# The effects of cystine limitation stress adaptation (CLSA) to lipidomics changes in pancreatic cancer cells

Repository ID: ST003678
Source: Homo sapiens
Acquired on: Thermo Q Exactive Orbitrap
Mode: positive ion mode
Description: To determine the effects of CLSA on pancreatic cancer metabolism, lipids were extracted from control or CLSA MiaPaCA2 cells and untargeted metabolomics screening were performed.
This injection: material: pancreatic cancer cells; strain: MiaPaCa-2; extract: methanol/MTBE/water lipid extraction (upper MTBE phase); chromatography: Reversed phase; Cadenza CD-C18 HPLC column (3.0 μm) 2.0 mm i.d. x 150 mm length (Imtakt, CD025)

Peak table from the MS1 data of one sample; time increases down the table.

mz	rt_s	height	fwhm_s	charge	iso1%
302.1600	876	5.9e5	87	-	-
184.2062	876	5.4e5	67	-	-
344.2797	876	5.2e5	100	-	-
314.2691	876	5.1e5	28	-	-
824.5797	876	4.2e5	18	-	-
538.3227	876	3.9e5	23	-	-
195.1382	876	3.6e5	48	-	-
154.1421	876	3.6e5	94	-	-
299.1490	876	3.5e5	35	-	-
422.3263	876	3.5e5	20	-	-
567.4889	878	2.5e6	11	-	-
466.3680	878	2.1e6	11	-	-
302.2327	878	1.5e6	177	-	-
342.2277	878	9.3e5	240	-	-
164.1436	878	5.1e5	95	-	-
195.1858	878	4.9e5	121	-	-
524.3311	881	1.9e6	9	-	-
764.5440	881	1.7e6	12	-	-
684.4960	881	6.6e5	9	-	-
676.4911	881	6.1e5	17	-	-
306.2276	881	5.4e5	252	-	-
241.2276	881	3.4e5	57	-	-
172.2061	883	6.0e6	378	-	-
564.4993	883	1.0e6	9	1	57
480.4052	883	9.9e5	9	-	-
698.5115	883	6.9e5	9	-	-
774.5641	883	6.0e5	18	-	-
226.9516	883	4.7e5	111	-	-
538.3587	883	4.7e5	17	-	-
852.5536	885	1.1e6	10	-	-
580.3692	885	4.6e5	17	-	-
372.3110	885	4.2e5	48	-	-
241.2639	885	3.3e5	58	-	-
462.3065	888	5.0e6	320	-	-
464.3228	888	1.5e6	181	-	-
790.5598	888	8.9e5	12	1	50
424.2909	888	4.6e5	29	-	-
419.3157	891	1.9e6	12	1	36
436.3419	891	4.7e5	13	-	-
702.5067	893	8.2e5	18	1	34
440.4658	893	3.9e5	16	-	-
192.1749	893	3.6e5	30	-	-
528.4991	895	4.2e6	10	-	-
444.4049	895	2.8e6	10	-	-
486.4519	895	1.8e6	10	-	-
514.4834	895	1.6e6	10	-	-
500.4676	895	1.6e6	10	-	-
472.3271	895	4.9e5	22	-	-
560.3435	895	3.5e5	24	-	-
414.2488	895	3.3e5	31	-	-
373.2780	895	3.3e5	26	-	-
406.2802	898	4.5e6	319	-	-
792.5751	898	4.2e6	13	1	58
818.5906	898	1.9e6	30	1	51
536.3436	898	1.6e6	261	-	-
400.2696	898	1.3e6	319	-	-
490.3380	898	9.8e5	171	-	-
494.3328	898	5.3e5	84	-	-
578.3901	898	4.5e5	42	-	-
474.3429	898	4.4e5	15	-	-
158.1541	898	4.3e5	18	-	-
474.2701	898	3.9e5	40	-	-
500.3222	898	3.6e5	31	-	-
303.2361	898	3.5e5	17	-	-
564.3380	898	3.5e5	13	-	-
516.3533	901	4.0e5	37	-	-
506.4573	904	4.1e6	11	-	-
520.4727	904	3.0e6	11	-	-
464.4100	904	2.9e6	11	-	-
534.4881	904	2.6e6	11	-	-
750.5642	904	2.3e6	12	-	-
469.3655	904	1.2e6	11	-	-
748.5490	904	1.0e6	11	-	-
182.1905	904	6.3e5	112	-	-
333.2467	904	5.6e5	65	-	-
800.5788	904	5.3e5	45	-	-
508.2758	904	4.0e5	21	-	-
318.1550	904	4.0e5	56	-	-
406.3167	904	3.7e5	77	-	-
406.2074	904	3.7e5	93	-	-
187.2187	904	3.4e5	27	-	-
534.4523	906	4.5e6	12	1	37
198.1854	906	3.8e6	396	-	-
506.4208	906	3.8e6	12	-	-
520.4367	906	3.4e6	12	1	37
378.2488	906	2.6e6	319	-	-
592.4705	906	1.2e6	12	1	27
244.2273	906	6.2e5	167	-	-
227.1279	906	5.7e5	86	-	-
342.2641	906	5.2e5	58	-	-
396.2232	906	5.0e5	19	-	-
465.3773	906	4.0e5	72	-	-
245.1384	906	3.8e5	25	-	-
774.5649	909	9.3e5	14	1	57
227.2119	909	5.2e5	33	-	-
792.5755	912	3.7e6	12	1	46
798.5635	912	8.8e5	12	-	-
421.2992	912	6.0e5	39	-	-
802.5955	912	5.9e5	15	-	-
388.3058	912	4.9e5	29	-	-
394.2073	912	3.5e5	60	-	-
461.3626	912	3.5e5	30	-	-
828.5544	915	2.8e6	12	1	49
447.3151	915	8.5e5	287	-	-
393.2679	915	7.0e5	27	-	-
304.2484	915	6.8e5	246	-	-
196.2062	915	3.9e5	15	-	-
776.5445	915	3.7e5	17	-	-
401.2732	915	3.6e5	29	-	-
416.3737	918	1.2e6	12	-	-
500.4678	918	8.2e5	10	-	-
320.2433	918	5.5e5	40	-	-
307.1947	918	3.4e5	76	-	-
472.4361	918	3.3e5	15	-	-
507.3363	918	3.3e5	69	-	-
752.5231	921	1.9e6	17	1	48
379.2523	921	5.4e5	93	-	-
262.1287	921	3.3e5	38	-	-
392.2646	924	2.6e6	319	-	-
854.5698	924	1.6e6	12	1	58
566.4552	924	1.4e6	15	-	-
416.3010	924	1.2e6	317	-	-
364.2695	924	1.2e6	312	-	-
358.2226	924	1.1e6	162	-	-
314.2326	924	9.0e5	283	-	-
438.2699	924	7.6e5	12	-	-
532.3486	924	7.3e5	81	-	-
358.2954	924	5.4e5	18	-	-
142.1592	924	5.2e5	36	-	-
578.3538	924	4.8e5	20	-	-
442.3167	924	4.5e5	48	-	-
488.3587	924	4.3e5	24	-	-
530.3331	924	3.7e5	46	-	-
319.2311	924	3.3e5	51	-	-
184.1698	926	3.8e6	379	-	-
170.1541	926	3.7e6	379	-	-
153.1387	926	3.0e6	279	-	-
448.2908	926	3.0e6	320	-	-
142.1228	926	1.1e6	319	-	-
209.2014	926	1.1e6	191	-	-
166.1228	926	1.1e6	107	-	-
230.2116	926	9.9e5	343	-	-
430.2803	926	8.6e5	284	-	-
240.2323	926	7.0e5	234	-	-
562.4836	926	6.0e5	41	-	-
186.1127	926	5.2e5	35	-	-
562.3960	926	4.6e5	23	-	-
661.5281	929	1.6e6	12	-	-
374.2903	929	1.2e6	319	-	-
360.2745	929	1.1e6	174	1	17
194.1541	929	9.7e5	286	-	-
734.5334	929	8.5e5	12	-	-
181.1700	929	6.2e5	38	-	-
486.3428	929	5.1e5	17	-	-
502.3016	929	3.8e5	32	-	-
438.2337	929	3.7e5	38	-	-
213.2326	933	1.2e6	195	-	-
244.1909	933	8.5e5	172	-	-
156.1748	933	7.4e5	146	-	-
384.2746	933	6.6e5	98	-	-
838.6315	933	5.0e5	12	-	-
269.0996	933	4.2e5	15	-	-
380.2794	933	4.1e5	60	-	-
146.1653	933	3.7e5	21	-	-
373.2781	933	3.5e5	39	-	-
697.3658	936	5.4e6	12	1	29
183.1858	936	6.8e5	103	-	-
168.1748	936	6.8e5	65	-	-
216.1596	936	6.4e5	49	-	-
227.2483	936	5.4e5	108	-	-
332.1705	936	4.9e5	44	-	-
288.2535	936	4.2e5	62	-	-
258.2065	936	3.9e5	148	-	-
331.1864	936	3.8e5	46	-	-
433.2545	936	3.5e5	15	-	-
728.5229	939	4.4e6	15	1	52
345.2467	939	5.4e5	29	-	-
248.1858	939	3.9e5	87	-	-
478.2654	939	3.8e5	24	-	-
173.2095	941	9.3e5	202	-	-
690.5070	941	5.9e5	16	-	-
172.1697	941	3.6e5	69	-	-
712.5275	945	1.7e6	11	1	45
145.1781	945	1.1e6	278	-	-
874.5444	945	1.0e6	11	-	-
466.5350	945	1.0e6	13	-	-
719.5698	945	8.3e5	21	-	-
687.5443	945	5.7e5	16	-	-
372.3111	945	3.9e5	27	-	-
486.3065	945	3.5e5	47	-	-
538.3595	945	3.4e5	47	-	-
446.2753	947	9.7e5	17	-	-
480.3173	947	8.2e5	24	-	-
448.3273	947	7.9e5	122	-	-
534.3642	947	6.0e5	56	-	-
168.1384	947	5.9e5	78	-	-
548.3436	947	5.9e5	140	-	-
199.2170	947	5.7e5	32	-	-
824.5290	947	5.5e5	14	-	-
330.1912	947	4.6e5	41	-	-
